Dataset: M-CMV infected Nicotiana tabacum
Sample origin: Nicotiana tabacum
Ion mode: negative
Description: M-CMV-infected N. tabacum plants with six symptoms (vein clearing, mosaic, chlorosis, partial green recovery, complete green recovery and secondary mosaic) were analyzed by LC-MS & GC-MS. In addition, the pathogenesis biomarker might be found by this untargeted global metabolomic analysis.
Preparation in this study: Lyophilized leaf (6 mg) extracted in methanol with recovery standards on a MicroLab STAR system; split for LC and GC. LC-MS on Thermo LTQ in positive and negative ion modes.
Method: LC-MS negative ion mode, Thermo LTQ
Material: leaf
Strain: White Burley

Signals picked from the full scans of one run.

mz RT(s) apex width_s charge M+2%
479.5 317 1.4e3 4 - -
220.3 317 1.3e3 28 - -
825.3 317 1.2e3 7 - -
747.0 317 1.1e3 5 - -
280.3 317 7.4e2 3 - -
593.2 318 5.2e3 4 - -
233.2 318 4.6e3 2 1 -
887.4 318 4.3e3 7 - -
381.0 318 3.2e3 5 - -
961.7 318 1.2e3 6 - -
142.1 318 1.2e3 7 - -
876.5 318 1.1e3 11 - -
941.4 318 4.9e3 2 1 28
326.3 318 4.4e3 3 - -
932.5 318 3.5e3 3 - -
929.5 318 3.4e3 7 - -
711.6 318 3.4e3 2 - -
597.7 318 2.7e3 4 - -
628.8 318 2.5e3 3 - -
599.0 318 2.2e3 2 - -
710.7 318 2.0e3 4 - -
846.7 318 1.9e3 4 - -
382.6 318 1.8e3 2 - -
931.6 318 1.7e3 4 - -
610.7 318 1.6e3 2 - -
430.4 318 1.4e3 6 - -
681.0 319 4.7e3 3 - -
365.4 319 4.4e3 2 - -
400.3 319 4.0e3 4 - -
870.9 319 3.2e3 2 - -
292.3 319 1.8e3 2 - -
231.1 319 1.8e3 9 - -
562.6 319 1.4e3 5 - -
742.5 319 1.3e3 4 - -
519.6 319 1.1e3 4 - -
671.2 319 5.8e3 2 1 -
291.3 319 5.3e3 4 - -
352.6 319 4.0e3 4 - -
731.9 319 1.6e3 3 - -
573.4 319 1.6e3 7 - -
699.2 319 1.4e3 4 - -
922.7 319 1.0e3 3 - -
225.3 320 6.2e3 2 - -
872.7 320 3.8e3 4 - -
237.3 320 2.9e3 3 - -
391.8 320 2.2e3 4 - -
805.4 320 2.0e3 13 1 -
584.4 320 1.7e3 4 - -
741.5 320 1.5e3 9 - -
509.4 320 1.5e3 4 - -
370.9 320 1.5e3 3 - -
418.4 320 1.2e3 33 - -
683.0 320 1.2e3 8 - -
275.3 320 1.1e3 9 - -
778.6 320 9.0e2 5 - -
437.5 320 8.7e2 4 - -
111.3 320 5.0e3 3 - -
788.7 320 3.7e3 8 - -
674.5 320 2.7e3 3 - -
207.3 320 2.7e3 3 - -
389.2 320 2.6e3 6 - -
361.3 320 2.5e3 5 - -
273.3 320 2.0e3 4 - -
521.2 320 1.8e3 7 - -
306.4 320 1.7e3 14 - -
439.3 320 1.7e3 5 - -
585.5 320 1.3e3 7 - -
542.6 320 9.2e2 2 - -
272.7 320 3.7e3 3 - -
383.3 320 3.1e3 4 - -
98.2 320 2.1e3 10 - -
441.3 320 1.3e3 2 - -
696.7 320 1.3e3 5 - -
924.6 320 9.9e2 4 - -
354.4 321 4.9e3 4 - -
305.3 321 3.1e3 3 - -
631.3 321 2.6e3 2 - -
94.1 321 2.3e3 74 - -
489.3 321 1.8e3 4 - -
940.7 321 1.6e3 8 - -
247.1 321 1.3e3 2 - -
892.5 321 1.2e3 11 - -
979.6 321 8.5e2 4 - -
578.4 321 4.5e3 3 - -
847.4 321 4.1e3 4 - -
872.3 321 3.6e3 6 - -
355.5 321 3.2e3 5 - -
632.3 321 2.7e3 2 - -
539.4 321 2.6e3 4 - -
930.5 321 2.4e3 7 1 -
694.8 321 1.7e3 6 - -
541.5 321 1.5e3 5 - -
705.0 321 1.0e3 6 - -
807.5 321 9.1e2 9 - -
681.7 321 8.1e2 4 - -
413.3 322 2.1e3 3 - -
834.3 322 1.9e3 4 - -
507.1 322 1.7e3 3 - -
644.7 322 1.7e3 4 - -
716.7 322 1.6e3 6 - -
923.4 322 1.3e3 4 - -
476.6 322 1.1e3 3 - -
438.2 322 9.2e2 3 - -
644.1 322 4.7e3 3 - -
756.9 322 4.5e3 2 1 -
613.5 322 4.2e3 3 - -
969.3 322 3.4e3 3 1 -
579.4 322 2.8e3 4 - -
715.6 322 2.0e3 2 - -
374.3 323 5.4e3 5 - -
92.0 323 5.2e3 2 - -
263.3 323 3.3e3 4 - -
871.2 323 2.9e3 5 - -
371.4 323 2.5e3 4 - -
407.7 323 2.0e3 8 - -
432.4 323 1.9e3 3 - -
650.4 323 1.8e3 3 - -
803.6 323 1.6e3 9 - -
778.4 323 1.4e3 4 - -
240.2 323 1.3e3 12 - -
140.1 323 7.4e2 5 - -
481.4 323 6.1e3 2 - -
685.6 323 1.9e3 6 - -
724.8 323 1.5e3 3 - -
513.3 323 1.2e3 3 - -
483.4 323 1.1e3 4 - -
478.5 323 7.6e2 5 - -
675.4 324 4.0e3 2 - -
421.3 324 3.7e3 2 - -
912.7 324 2.8e3 3 - -
416.3 324 1.6e3 4 - -
922.2 324 1.3e3 4 - -
390.1 324 1.1e3 4 - -
363.4 324 9.8e2 9 - -
885.3 324 5.2e3 9 - -
239.3 324 5.0e3 3 - -
352.5 324 4.2e3 3 - -
804.7 324 2.5e3 4 - -
391.4 324 2.5e3 6 - -
699.6 324 2.5e3 2 - -
707.0 324 2.3e3 2 - -
586.6 324 2.3e3 2 - -
606.7 324 1.9e3 2 - -
491.4 324 1.8e3 6 - -
917.5 324 1.2e3 6 - -
899.2 324 1.2e3 4 - -
351.4 324 5.9e3 3 - -
821.7 324 2.6e3 13 - -
498.4 324 2.1e3 5 - -
120.2 324 1.8e3 7 - -
410.3 324 1.5e3 4 - -
766.7 324 1.4e3 4 1 -
261.3 324 1.2e3 2 - -
210.1 324 7.7e2 2 - -
653.5 325 4.4e3 2 - -
160.3 325 2.1e3 6 - -
376.4 325 1.3e3 8 - -
484.6 325 1.2e3 4 - -
427.3 325 1.1e3 6 - -
782.7 325 4.3e3 18 - -
310.5 325 1.8e3 4 - -
365.4 325 1.6e3 3 - -
704.3 325 1.2e3 5 - -
413.4 325 1.1e3 7 - -
486.9 325 9.6e2 3 - -
397.3 325 5.0e3 2 - -
754.5 325 3.0e3 7 - -
128.2 325 2.8e3 9 - -
658.6 326 4.0e3 4 - -
663.2 326 3.6e3 5 - -
973.1 326 3.1e3 2 1 -
286.4 326 3.1e3 2 - -
946.5 326 2.0e3 4 - -
465.6 326 1.8e3 4 - -
700.9 326 1.5e3 2 - -
411.1 326 1.4e3 3 - -
425.4 326 1.1e3 6 - -
901.2 326 9.8e2 4 - -
406.4 326 4.7e3 3 - -
728.6 326 3.3e3 2 1 -
971.9 326 2.4e3 3 - -
727.6 326 2.0e3 2 - -
823.8 326 1.9e3 10 - -
651.8 326 1.4e3 6 - -
207.1 326 1.2e3 3 - -
515.4 326 1.2e3 5 - -
357.3 327 5.1e3 10 - -
579.5 327 3.8e3 1 - -
379.5 327 3.4e3 2 - -
322.4 327 2.0e3 4 - -
424.6 327 1.8e3 8 - -
624.9 327 1.8e3 3 - -
711.6 327 1.7e3 2 - -
726.7 327 1.6e3 4 - -
197.2 327 1.6e3 3 - -
943.7 327 1.3e3 2 - -
511.4 327 5.1e3 2 - -
512.6 327 3.4e3 3 - -
125.0 327 3.2e3 59 - -
182.2 327 2.8e3 14 - -
335.5 327 2.7e3 3 - -
263.3 327 2.6e3 3 - -
226.3 327 2.0e3 7 - -
380.5 327 1.8e3 4 - -
708.8 327 1.7e3 4 - -
606.7 327 1.6e3 4 - -
416.5 327 1.6e3 2 - -
523.5 327 1.3e3 6 - -
683.7 328 4.6e3 4 - -
113.0 328 4.4e3 84 - -
681.6 328 4.4e3 3 1 -
884.6 328 3.7e3 8 - -
520.4 328 3.2e3 2 - -
336.5 328 2.1e3 5 - -
521.5 328 1.9e3 5 - -
489.6 328 1.8e3 2 - -
733.7 328 1.5e3 5 - -
923.3 328 1.3e3 4 - -
467.5 328 1.3e3 2 - -
501.5 328 1.2e3 4 - -
807.6 328 1.2e3 3 - -
653.6 328 5.8e3 1 - -
367.3 328 3.0e3 3 - -
529.5 328 1.2e3 5 - -
429.2 329 3.5e3 12 - -
639.5 329 3.1e3 8 - -
666.8 329 1.7e3 3 - -
764.8 329 1.4e3 4 - -
421.6 329 1.0e3 2 - -
957.4 329 5.3e3 9 1 -
695.6 329 4.1e3 3 - -
697.6 329 3.2e3 2 - -
535.4 329 2.2e3 10 - -
247.3 329 1.8e3 6 - -
367.5 330 5.4e3 6 - -
499.5 330 3.9e3 3 - -
407.7 330 3.7e3 4 - -
779.6 330 2.9e3 9 - -
564.6 330 1.9e3 7 1 -
849.3 330 1.9e3 11 - -
539.5 330 1.6e3 5 - -
963.4 330 1.1e3 3 - -
400.3 330 5.8e3 6 - -
753.4 330 5.0e3 10 - -
684.7 330 4.1e3 4 - -
423.3 330 4.1e3 8 - -
927.5 330 3.5e3 3 - -
457.5 330 2.9e3 4 - -
698.5 330 2.8e3 3 - -
694.7 330 2.7e3 5 - -
816.8 330 2.2e3 4 - -
491.3 330 1.3e3 4 - -
365.6 330 1.2e3 3 - -
289.3 330 1.1e3 3 - -
784.8 330 4.5e3 2 1 -
783.8 330 3.8e3 7 - -
672.8 330 2.8e3 9 - -
371.3 330 2.5e3 10 - -
396.5 330 2.4e3 3 - -
358.3 330 2.1e3 6 - -
619.7 330 2.0e3 5 - -
479.6 330 1.9e3 3 - -
961.4 330 1.5e3 6 - -
947.6 330 9.0e2 2 - -
809.7 331 4.2e3 4 1 -
626.8 331 2.7e3 4 - -
399.5 331 2.6e3 5 - -
467.4 331 2.4e3 3 - -
422.9 331 1.9e3 4 - -
366.8 331 1.6e3 7 - -
337.4 331 5.6e3 2 - -
597.6 331 2.9e3 2 - -
666.4 331 2.6e3 4 - -
721.5 331 2.4e3 3 - -
972.9 331 1.7e3 10 - -
836.8 331 1.3e3 7 - -
767.5 331 1.2e3 4 - -
471.5 332 3.9e3 3 - -
180.1 332 3.7e3 26 - -
547.8 332 3.7e3 3 - -
398.5 332 2.9e3 9 - -
696.7 332 2.2e3 7 - -
815.7 332 2.1e3 7 - -
462.5 332 1.9e3 8 - -
903.2 332 1.7e3 4 - -
623.8 332 1.5e3 12 - -
980.8 332 1.4e3 3 - -
730.7 332 1.3e3 3 - -
857.0 332 9.6e2 4 - -
750.7 332 5.8e3 5 - -
748.6 332 5.2e3 4 - -
620.1 332 4.2e3 6 - -
734.8 332 4.0e3 3 - -
668.7 332 4.0e3 2 - -
249.3 332 3.8e3 6 - -
360.5 332 3.5e3 6 - -
420.6 332 3.4e3 3 - -
682.0 332 3.2e3 5 - -
298.4 332 2.9e3 3 - -
763.7 332 2.9e3 7 - -
505.1 332 2.8e3 4 - -
610.9 332 2.4e3 4 - -
443.4 332 2.2e3 8 - -
655.1 332 2.0e3 4 - -
689.7 332 1.9e3 3 - -
781.8 332 1.8e3 15 - -
881.8 332 1.8e3 4 - -
726.8 332 1.7e3 13 - -
523.5 332 1.6e3 10 - -
904.4 332 1.6e3 12 - -
702.8 332 1.5e3 2 - -
412.8 332 1.5e3 3 - -
416.3 332 1.4e3 7 - -
706.5 332 1.2e3 4 - -
858.8 333 4.0e3 4 - -
394.0 333 4.0e3 22 - -
373.7 333 3.9e3 4 - -
871.3 333 3.9e3 12 - -
637.6 333 3.1e3 6 - -
385.1 333 2.8e3 3 - -
849.5 333 2.3e3 4 1 -
845.9 333 1.9e3 5 - -
449.6 333 1.9e3 11 - -
797.7 333 1.8e3 8 - -
822.7 333 1.8e3 12 - -
770.5 333 1.6e3 4 - -
508.7 333 1.6e3 3 - -
771.2 333 1.2e3 2 - -
802.9 333 1.6e3 4 - -
381.5 333 5.7e3 2 1 -
592.0 333 2.4e3 4 - -
537.5 333 2.4e3 5 1 -
154.2 333 1.5e3 10 - -
707.1 333 1.4e3 3 - -
667.4 334 4.0e3 3 - -
493.5 334 1.4e3 7 - -
973.7 334 1.4e3 6 - -
292.5 334 1.2e3 3 - -
862.3 334 4.6e3 11 1 -
803.6 334 4.3e3 2 - -
328.6 334 2.6e3 6 - -
640.0 334 2.3e3 7 - -
370.7 334 2.2e3 3 - -
780.6 334 1.9e3 10 - -
787.7 334 1.9e3 11 - -
487.3 334 1.6e3 2 - -
489.6 334 1.5e3 6 - -
798.8 334 1.5e3 4 - -
611.3 334 1.0e3 3 - -
353.3 335 5.2e3 3 - -
849.2 335 3.2e3 3 - -
735.7 335 2.3e3 3 - -
601.3 335 2.1e3 3 - -
700.8 335 1.9e3 4 - -
826.7 335 1.9e3 5 - -
891.4 335 1.7e3 16 - -
970.6 335 1.7e3 9 - -
640.4 335 1.6e3 8 - -
387.2 335 1.5e3 8 - -
811.7 335 1.4e3 6 - -
729.1 335 1.3e3 4 - -
509.4 335 4.5e3 2 - -
807.7 335 2.4e3 3 - -
425.5 335 2.0e3 6 - -
905.7 335 1.8e3 7 - -
356.4 335 1.8e3 2 - -
350.8 335 1.8e3 8 - -
802.7 335 1.8e3 3 - -
949.5 335 1.7e3 5 - -
846.7 336 4.1e3 5 - -
741.6 336 2.5e3 4 - -
944.5 336 2.4e3 5 - -
422.9 336 2.4e3 5 - -
498.7 336 1.6e3 3 - -
827.7 336 1.1e3 5 - -
231.2 336 8.9e2 3 - -
871.9 336 3.2e3 4 - -
777.3 336 2.3e3 3 - -
434.5 336 1.8e3 5 - -
384.6 337 1.8e3 4 - -
386.6 337 1.4e3 6 - -
593.5 337 1.4e3 3 - -
494.7 337 1.1e3 4 - -
247.3 337 1.0e3 3 - -
738.7 337 5.4e3 4 1 -
465.4 337 2.8e3 4 - -
985.4 337 2.1e3 2 - -
132.0 337 1.7e3 8 - -
954.9 337 1.7e3 3 - -
613.4 337 1.5e3 2 - -
963.7 337 1.3e3 4 - -
758.9 338 2.3e3 2 - -
957.0 338 2.3e3 4 - -
699.6 338 1.3e3 8 - -
771.8 338 8.8e2 4 - -
687.7 338 3.9e3 5 - -
433.1 338 2.8e3 2 - -
128.1 338 2.3e3 18 - -
837.0 338 2.2e3 4 - -
863.5 338 2.0e3 6 - -
